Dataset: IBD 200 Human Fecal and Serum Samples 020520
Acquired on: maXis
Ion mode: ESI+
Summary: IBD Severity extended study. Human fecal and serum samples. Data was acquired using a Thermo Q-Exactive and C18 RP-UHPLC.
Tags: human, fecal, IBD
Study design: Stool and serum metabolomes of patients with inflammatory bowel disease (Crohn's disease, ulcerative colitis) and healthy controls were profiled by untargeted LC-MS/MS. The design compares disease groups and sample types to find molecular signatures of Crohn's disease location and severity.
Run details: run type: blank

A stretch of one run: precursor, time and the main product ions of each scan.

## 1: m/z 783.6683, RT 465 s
(179.001,30)
(194.996,26)
(197.012,16)
(205.107,16)
(210.993,16)
(223.119,22)
(229.003,15)
(239.113,14)
(281.107,26)
(289.202,30)
(305.248,51)
(306.249,20)
(307.213,58)
(307.262,36)
(308.213,14)
(308.263,13)
(367.263,16)
(449.289,15)
(449.769,16)
(457.384,23)
(473.291,13)
(475.401,100)
(476.399,25)
(497.378,31)
(498.379,15)
(601.484,28)
(767.609,16)
(769.668,14)

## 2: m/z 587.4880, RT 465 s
(257.178,5)
(266.180,5)
(275.190,6)
(303.233,6)
(305.245,100)
(306.247,18)
(307.260,17)
(422.322,15)
(422.823,11)
(423.324,8)
(431.328,24)
(431.826,15)
(432.334,6)
(584.387,7)
(585.352,24)

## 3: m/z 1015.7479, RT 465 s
(487.269,6)
(511.359,25)
(512.362,7)
(513.366,4)
(525.339,60)
(526.341,22)
(527.353,100)
(528.355,38)
(529.363,20)
(530.362,8)

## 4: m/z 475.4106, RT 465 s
(118.998,12)
(121.014,100)
(122.014,13)
(123.011,9)
(137.009,95)
(138.009,15)
(139.006,11)
(153.003,52)
(154.003,9)
(155.001,9)
(155.020,16)
(164.985,10)
(171.015,32)
(172.015,7)
(179.001,32)
(180.002,6)
(180.980,7)
(194.996,15)
(197.011,7)
(205.107,10)
(213.005,7)
(221.102,7)
(229.001,8)
(239.114,6)
(249.080,8)
(433.297,11)
(434.299,5)
(473.289,5)

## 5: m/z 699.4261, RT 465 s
(179.002,10)
(194.997,8)
(196.976,9)
(197.013,6)
(210.992,7)
(214.985,10)
(327.270,6)
(366.252,7)
(367.260,13)
(369.276,6)
(377.216,7)
(643.594,4)
(681.388,4)
(682.389,4)
(695.539,22)
(696.367,14)
(696.443,5)
(696.544,57)
(697.391,100)
(697.550,37)

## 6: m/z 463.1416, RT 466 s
(137.012,11)
(149.045,21)
(153.005,11)
(171.015,10)
(179.002,31)
(194.997,22)
(197.010,13)
(207.032,86)
(208.034,11)
(209.029,10)
(210.996,15)
(213.006,13)
(223.064,100)
(224.064,11)
(225.043,86)
(226.044,23)
(229.000,10)
(265.019,12)
(266.186,10)
(266.999,13)
(281.053,83)
(282.054,27)
(283.047,19)
(285.012,10)
(299.060,98)
(300.061,29)
(301.161,14)
(355.065,13)

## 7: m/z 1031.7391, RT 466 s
(511.360,7)
(512.368,6)
(525.339,83)
(526.340,35)
(527.352,100)
(528.355,41)
(529.359,21)
(530.365,6)
(541.332,15)
(542.335,7)
(543.345,13)
(551.265,8)
(552.267,9)
(553.265,12)
(554.265,7)

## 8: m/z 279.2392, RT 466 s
(79.053,9)
(81.070,31)
(83.051,9)
(83.086,12)
(85.029,100)
(107.088,12)
(109.067,7)
(111.048,8)
(111.081,14)
(115.953,8)
(119.050,8)
(123.119,9)
(124.053,61)
(125.058,27)
(136.991,7)
(137.060,59)
(146.984,7)
(208.938,9)

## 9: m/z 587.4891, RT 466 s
(140.067,5)
(275.188,6)
(284.192,8)
(305.245,100)
(306.248,16)
(307.262,11)
(422.322,21)
(422.825,13)
(431.329,19)
(431.828,16)
(432.331,5)
(585.341,20)

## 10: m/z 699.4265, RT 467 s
(121.015,5)
(179.002,17)
(180.981,6)
(194.995,6)
(197.011,5)
(213.003,6)
(214.986,14)
(229.002,6)
(366.251,5)
(367.261,9)
(391.302,5)
(433.296,5)
(533.364,5)
(681.391,4)
(681.480,4)
(683.411,4)
(695.534,25)
(696.378,9)
(696.465,6)
(696.545,46)
(697.393,100)
(697.544,31)

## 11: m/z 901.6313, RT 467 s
(429.285,6)
(433.297,100)
(434.301,37)
(435.297,18)
(497.382,19)
(498.382,8)
(553.267,5)

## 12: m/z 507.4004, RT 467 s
(95.086,11)
(121.013,14)
(137.009,100)
(138.008,13)
(139.007,13)
(153.004,55)
(154.006,10)
(155.001,15)
(155.018,17)
(171.015,36)
(179.003,12)
(194.997,12)
(203.092,17)
(221.102,34)
(224.953,21)
(238.968,34)
(239.003,12)
(239.114,46)
(240.113,13)
(240.947,27)
(254.961,19)
(255.000,12)
(256.978,21)
(309.048,14)
(469.347,15)
(471.364,12)
(504.265,16)
(505.264,17)

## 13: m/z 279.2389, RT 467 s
(69.076,7)
(79.052,7)
(81.072,14)
(85.029,100)
(93.069,14)
(95.086,13)
(97.062,8)
(107.087,10)
(111.044,9)
(121.102,7)
(124.053,61)
(125.057,14)
(137.059,43)
(138.070,11)
(139.042,7)
(140.951,10)
(150.972,8)
(174.983,7)
(180.001,8)
(224.936,9)

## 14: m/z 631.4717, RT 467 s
(140.068,35)
(155.002,11)
(179.000,100)
(180.000,21)
(194.996,87)
(195.992,12)
(197.012,50)
(198.013,14)
(210.991,41)
(213.007,35)
(214.987,20)
(229.001,46)
(230.999,11)
(263.095,52)
(264.099,10)
(279.089,10)
(281.107,72)
(282.107,11)
(283.086,20)
(297.099,15)
(305.248,12)
(347.256,16)
(595.408,10)
(611.440,14)
(613.446,24)
(628.358,28)
(628.379,31)
(629.360,75)

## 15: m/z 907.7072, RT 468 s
(129.110,5)
(147.120,4)
(429.284,14)
(429.822,5)
(430.284,8)
(431.269,14)
(432.263,6)
(433.298,100)
(434.300,50)
(435.298,52)
(436.297,18)
(439.217,5)
(455.290,6)
(475.398,7)
(497.380,80)
(498.382,28)
(499.380,18)
(500.377,4)
(511.362,13)
(525.335,7)
(527.358,7)
(579.365,5)
(601.484,37)
(602.486,16)
(603.484,7)
(745.583,5)
(888.621,6)
(889.616,4)

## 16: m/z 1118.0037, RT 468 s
(457.383,17)
(458.387,8)
(475.398,77)
(476.399,27)
(477.401,11)
(497.386,4)
(525.344,6)
(527.351,9)
(541.334,4)
(625.580,21)
(626.577,10)
(627.575,5)
(641.474,92)
(642.476,51)
(643.476,16)
(643.584,100)
(644.480,12)
(644.588,42)
(645.588,21)
(769.670,33)
(770.673,19)
(771.661,6)
(937.856,14)
(938.862,5)
(939.861,5)
(1081.953,10)
(1082.959,5)
(1084.964,4)

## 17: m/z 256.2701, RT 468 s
(67.053,19)
(69.070,18)
(72.044,16)
(74.059,43)
(77.007,14)
(88.076,100)
(88.990,13)
(91.056,15)
(93.067,15)
(95.086,15)
(97.065,24)
(100.074,15)
(102.091,75)
(107.088,25)
(113.966,14)
(114.954,22)
(116.107,38)
(117.071,26)
(117.110,22)
(118.999,20)
(130.122,25)
(131.083,22)
(133.051,22)
(141.068,19)
(153.072,14)
(155.090,19)
(159.117,23)
(201.124,30)

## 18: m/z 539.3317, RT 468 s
(137.008,17)
(153.001,9)
(155.021,6)
(171.012,11)
(180.981,6)
(198.972,9)
(211.127,17)
(214.986,7)
(215.987,10)
(256.263,12)
(295.153,19)
(321.322,10)
(350.273,6)
(359.282,10)
(359.781,8)
(379.230,6)
(379.313,50)
(380.318,13)
(407.275,6)
(521.300,6)
(523.325,21)
(523.409,100)
(524.327,8)
(524.413,38)
(525.336,9)
(525.415,14)
(537.302,28)
(537.339,33)

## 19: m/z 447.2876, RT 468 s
(137.010,9)
(149.045,5)
(164.984,6)
(179.001,100)
(180.002,14)
(180.982,9)
(194.996,53)
(195.995,9)
(196.977,8)
(197.013,29)
(198.012,6)
(210.991,28)
(213.006,30)
(214.006,6)
(214.986,12)
(229.001,28)
(230.001,4)
(249.079,5)
(263.092,5)
(281.105,7)
(427.305,4)
(433.298,4)

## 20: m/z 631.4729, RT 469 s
(140.067,33)
(153.004,19)
(179.002,100)
(180.001,23)
(180.982,15)
(194.995,57)
(197.010,54)
(210.992,27)
(213.008,39)
(214.011,15)
(214.986,18)
(229.001,37)
(230.000,15)
(263.093,47)
(264.095,18)
(281.105,45)
(282.108,17)
(305.246,31)
(325.256,16)
(597.415,16)
(611.431,21)
(613.436,19)
(614.443,14)
(628.349,26)
(628.397,17)
(628.441,14)
(629.363,72)
(629.462,13)

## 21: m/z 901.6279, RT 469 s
(429.281,7)
(433.297,100)
(434.300,42)
(435.299,13)
(497.380,21)
(498.382,7)
(552.270,4)
(553.262,5)
(554.264,4)

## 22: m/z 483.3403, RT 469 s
(69.071,4)
(81.070,5)
(93.070,5)
(95.086,8)
(109.102,6)
(118.998,17)
(121.014,18)
(134.993,7)
(137.009,100)
(138.010,9)
(140.069,5)
(153.003,69)
(154.004,6)
(155.019,14)
(171.014,43)
(175.060,4)
(203.092,5)
(221.103,25)
(239.113,24)
(323.237,19)
(467.335,34)
(468.334,7)
(469.348,11)
(483.338,5)

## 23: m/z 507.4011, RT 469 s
(118.998,17)
(121.015,22)
(137.009,100)
(138.009,18)
(139.006,22)
(153.004,89)
(154.005,19)
(155.003,27)
(155.018,27)
(171.014,49)
(203.093,19)
(221.103,39)
(222.102,19)
(224.953,28)
(238.967,38)
(239.007,18)
(239.114,80)
(240.114,20)
(240.945,20)
(254.963,29)
(255.000,23)
(256.979,38)
(309.045,17)
(343.210,20)
(469.345,27)
(471.367,26)
(504.262,34)
(505.268,27)

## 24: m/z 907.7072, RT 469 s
(129.107,5)
(307.211,5)
(429.285,17)
(430.284,8)
(431.264,18)
(433.298,100)
(434.300,60)
(435.297,53)
(436.297,20)
(437.302,8)
(455.295,5)
(475.398,12)
(487.265,5)
(497.379,69)
(498.384,38)
(499.376,9)
(511.356,7)
(513.384,4)
(525.333,8)
(527.354,6)
(551.263,5)
(601.488,44)
(602.489,20)
(603.482,12)
(887.616,5)
(889.617,5)

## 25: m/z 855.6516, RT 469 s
(363.221,12)
(364.216,4)
(367.262,6)
(379.260,6)
(433.297,5)
(509.338,5)
(511.359,100)
(512.363,37)
(513.372,45)
(514.378,18)
(853.613,10)

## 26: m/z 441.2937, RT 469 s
(121.015,20)
(137.009,24)
(149.045,18)
(151.024,14)
(153.004,27)
(167.054,13)
(179.003,19)
(238.969,100)
(239.967,25)
(240.967,20)
(252.982,47)
(253.021,22)
(253.987,19)
(254.021,16)
(254.962,62)
(255.964,14)
(256.977,71)
(257.976,20)
(258.973,16)
(259.978,11)
(269.021,23)
(270.994,54)
(271.993,21)
(272.991,23)
(274.989,13)
(275.189,12)
(425.291,39)
(426.295,11)

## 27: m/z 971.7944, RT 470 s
(497.380,100)
(498.382,39)
(499.381,14)

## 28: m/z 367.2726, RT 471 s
(77.004,6)
(114.952,7)
(121.014,8)
(132.962,7)
(178.966,15)
(179.002,100)
(180.002,33)
(180.960,6)
(180.998,32)
(182.977,7)
(192.983,8)
(194.015,8)
(194.997,32)
(195.014,35)
(195.998,14)
(196.995,28)
(197.009,33)
(198.012,10)
(199.012,12)
(211.004,12)
(212.025,8)
(212.973,6)
(213.009,20)
(214.007,15)
(215.002,16)
(229.004,26)
(230.005,8)
(230.996,10)

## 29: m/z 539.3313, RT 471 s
(137.008,14)
(153.002,10)
(171.016,8)
(180.980,6)
(197.977,5)
(201.970,5)
(211.125,12)
(215.985,5)
(221.099,5)
(225.047,6)
(282.281,10)
(321.324,10)
(350.272,5)
(350.772,9)
(359.784,12)
(368.283,7)
(377.210,8)
(379.223,6)
(379.314,44)
(380.314,7)
(521.305,6)
(523.321,21)
(523.407,100)
(524.330,5)
(524.409,34)
(525.337,6)
(525.410,10)
(537.301,22)

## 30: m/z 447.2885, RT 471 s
(121.014,8)
(137.008,12)
(164.985,5)
(171.013,6)
(179.001,100)
(180.001,28)
(180.981,15)
(180.999,11)
(192.981,4)
(194.997,72)
(195.998,13)
(196.974,10)
(197.010,50)
(198.012,5)
(198.998,5)
(210.992,24)
(211.993,5)
(213.006,34)
(214.986,8)
(229.002,38)
(230.004,8)
(247.014,8)
(249.076,4)
(263.096,7)
(281.107,5)
(426.289,5)

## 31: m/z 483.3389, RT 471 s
(81.071,7)
(95.085,10)
(109.101,6)
(118.998,17)
(121.014,17)
(121.101,5)
(134.992,11)
(137.009,100)
(138.009,6)
(151.025,5)
(153.004,84)
(154.004,4)
(155.020,26)
(171.014,50)
(179.000,4)
(203.091,8)
(205.110,5)
(221.104,11)
(239.112,27)
(287.151,4)
(323.236,19)
(413.292,4)
(467.336,33)
(468.339,9)
(469.346,8)

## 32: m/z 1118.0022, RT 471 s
(391.310,5)
(457.388,24)
(458.395,12)
(473.289,6)
(475.400,86)
(476.401,24)
(477.402,9)
(497.372,4)
(527.355,9)
(528.355,5)
(625.575,11)
(626.574,9)
(641.473,93)
(642.477,45)
(643.475,19)
(643.584,100)
(644.476,7)
(644.587,40)
(645.591,15)
(769.665,28)
(770.671,19)
(771.673,13)
(938.858,7)
(939.863,5)
(1082.942,5)

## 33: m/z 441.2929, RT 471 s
(137.009,13)
(149.046,8)
(151.024,11)
(153.005,12)
(171.014,17)
(238.969,100)
(239.967,27)
(240.963,13)
(252.984,51)
(253.023,12)
(253.983,11)
(254.964,42)
(255.019,13)
(255.965,10)
(256.976,43)
(257.976,20)
(258.976,17)
(268.981,8)
(269.016,15)
(270.013,9)
(270.994,42)
(271.031,7)
(271.995,14)
(272.991,9)
(274.987,18)
(289.004,8)
(425.286,35)
(441.288,15)

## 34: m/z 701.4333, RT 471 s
(179.001,8)
(180.983,5)
(194.995,6)
(196.973,9)
(214.986,13)
(681.393,4)
(697.393,4)
(697.538,8)
(698.396,23)
(698.488,5)
(698.538,5)
(699.406,100)

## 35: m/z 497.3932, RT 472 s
(118.997,5)
(121.014,100)
(122.014,11)
(123.010,8)
(137.008,82)
(138.008,5)
(139.006,4)
(153.004,41)
(154.004,6)
(155.019,17)
(171.014,22)
(172.015,5)
(205.106,11)
(221.105,7)
(223.116,11)
(239.113,9)
(337.218,5)
(339.226,10)
(373.294,6)
(391.304,8)
(481.308,6)
(483.328,5)

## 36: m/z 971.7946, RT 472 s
(497.380,100)
(498.382,38)
(499.381,14)

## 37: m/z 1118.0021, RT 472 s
(391.306,7)
(457.386,27)
(458.390,10)
(475.397,100)
(476.401,41)
(477.404,12)
(525.336,5)
(527.355,8)
(613.362,6)
(625.574,16)
(626.578,11)
(627.571,5)
(641.475,91)
(642.475,51)
(643.472,25)
(643.585,95)
(644.472,9)
(644.586,57)
(645.586,24)
(646.592,6)
(769.671,39)
(770.673,24)
(771.668,14)
(772.661,4)
(937.851,12)
(1081.948,5)
(1082.944,6)
(1083.953,5)

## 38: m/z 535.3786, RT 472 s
(121.014,43)
(137.008,46)
(153.006,23)
(179.001,55)
(180.985,30)
(182.960,26)
(194.997,61)
(196.974,66)
(197.974,22)
(206.124,22)
(210.992,24)
(212.972,22)
(213.008,21)
(214.987,100)
(229.000,31)
(230.982,25)
(238.966,30)
(240.952,39)
(242.148,27)
(256.977,20)
(282.279,30)
(350.277,61)
(350.778,21)
(355.071,22)
(359.279,57)
(368.287,35)
(371.245,25)
(533.293,24)

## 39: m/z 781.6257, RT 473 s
(179.003,24)
(194.997,11)
(197.010,13)
(223.119,16)
(229.001,12)
(263.095,18)
(281.103,12)
(289.200,17)
(303.229,13)
(305.244,74)
(306.246,17)
(307.211,64)
(307.260,60)
(308.213,18)
(309.207,9)
(391.302,11)
(433.298,18)
(449.271,10)
(449.767,12)
(457.384,21)
(473.288,16)
(475.399,100)
(476.402,27)
(497.377,48)
(498.383,21)
(601.491,19)
(602.482,12)
(767.614,18)

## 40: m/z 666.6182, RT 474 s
(121.014,100)
(123.012,11)
(137.008,90)
(138.007,7)
(139.003,9)
(153.004,56)
(154.006,8)
(155.019,13)
(171.014,30)
(172.015,10)
(338.234,8)
(347.233,11)
(347.736,9)
(367.268,8)
(373.298,27)
(389.284,16)
(391.304,58)
(392.310,23)
(393.306,8)
(407.303,10)
(633.500,9)
(643.586,24)
(644.585,20)
(651.513,10)
(653.425,9)
(663.340,12)
(663.397,11)
(664.354,20)

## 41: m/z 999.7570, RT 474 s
(433.297,5)
(511.359,100)
(512.361,38)
(513.369,20)
(514.370,5)
(525.335,8)
(525.410,4)
(526.345,5)
(527.354,21)
(528.354,7)
(529.364,4)
(551.266,23)
(552.270,9)
(553.264,4)

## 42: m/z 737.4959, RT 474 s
(135.116,7)
(223.118,8)
(239.118,10)
(263.097,8)
(265.248,9)
(283.262,22)
(284.268,11)
(367.262,11)
(391.307,7)
(395.292,25)
(410.286,23)
(410.781,12)
(411.279,11)
(419.274,8)
(419.782,8)
(429.308,8)
(433.294,67)
(434.299,28)
(435.292,15)
(453.290,8)
(455.294,8)
(457.384,11)
(475.398,27)
(721.631,11)
(733.443,8)
(734.426,14)
(735.463,100)
(735.547,9)

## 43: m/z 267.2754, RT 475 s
(65.038,5)
(67.055,49)
(69.070,41)
(71.052,9)
(79.053,21)
(81.070,100)
(82.074,5)
(83.085,22)
(91.055,10)
(93.069,12)
(95.086,87)
(96.088,7)
(97.100,7)
(100.973,20)
(107.087,6)
(109.101,59)
(114.953,10)
(116.972,5)
(118.997,6)
(121.016,4)
(123.116,9)
(137.132,5)
(150.973,6)
(190.951,7)
(194.944,4)
(203.140,4)

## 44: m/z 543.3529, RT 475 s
(137.009,9)
(153.004,4)
(321.326,6)
(379.315,21)
(380.313,7)
(523.323,6)
(523.409,35)
(524.411,15)
(525.337,4)
(525.411,7)
(540.321,35)
(541.329,100)
(541.421,17)

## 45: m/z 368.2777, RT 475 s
(118.031,100)
(132.966,38)
(136.043,43)
(137.008,41)
(155.022,43)
(161.105,41)
(179.002,54)
(180.000,64)
(180.998,84)
(195.999,55)
(196.993,50)
(211.011,43)
(212.143,52)
(212.987,72)
(214.007,43)
(215.003,43)
(223.122,52)
(224.138,36)
(225.133,44)
(229.014,50)
(230.004,35)
(230.994,58)
(266.995,46)
(267.036,42)
(285.005,51)
(350.272,55)
(359.281,65)
(359.777,53)

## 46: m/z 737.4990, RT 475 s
(223.117,15)
(263.146,10)
(265.254,16)
(281.167,6)
(283.263,23)
(391.313,12)
(395.291,35)
(401.038,6)
(410.279,29)
(410.779,21)
(411.282,7)
(419.288,9)
(419.786,8)
(433.296,42)
(434.296,21)
(435.298,14)
(453.281,12)
(455.293,6)
(475.395,26)
(476.391,9)
(502.359,7)
(533.871,8)
(719.471,9)
(720.471,7)
(734.435,15)
(735.352,7)
(735.460,100)
(735.531,22)

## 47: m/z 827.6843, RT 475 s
(353.267,65)
(354.269,9)
(363.220,5)
(433.296,8)
(480.208,4)
(494.373,12)
(494.870,6)
(495.369,5)
(497.380,100)
(498.383,37)
(499.382,11)

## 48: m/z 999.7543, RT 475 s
(433.297,4)
(509.346,4)
(511.359,100)
(512.365,29)
(513.369,17)
(514.371,6)
(525.339,9)
(527.355,14)
(528.356,4)
(529.365,5)
(551.268,23)
(552.268,9)
(553.265,4)

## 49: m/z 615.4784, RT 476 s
(140.068,22)
(179.003,26)
(180.003,8)
(180.987,7)
(194.994,18)
(197.011,15)
(205.109,5)
(210.994,9)
(213.006,16)
(221.105,6)
(223.120,5)
(229.002,13)
(263.098,9)
(265.074,7)
(281.106,11)
(289.202,9)
(297.102,6)
(305.245,15)
(306.252,6)
(307.213,17)
(307.258,8)
(333.274,14)
(529.316,11)
(599.432,8)
(612.362,23)
(612.464,5)
(613.370,100)
(613.492,7)

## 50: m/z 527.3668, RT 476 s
(525.338,100)

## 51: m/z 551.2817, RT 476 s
(119.000,23)
(137.008,100)
(153.004,39)
(155.021,35)
(171.015,44)
(195.000,34)
(196.977,84)
(210.990,25)
(214.985,67)
(215.987,26)
(221.099,30)
(229.002,22)
(230.989,24)
(238.968,27)
(239.115,35)
(263.112,41)
(263.140,26)
(281.107,37)
(299.069,23)
(386.261,77)
(386.758,26)
(387.266,60)
(387.773,29)
(432.300,25)
(531.337,28)
(549.287,80)
(549.332,41)
(549.387,27)
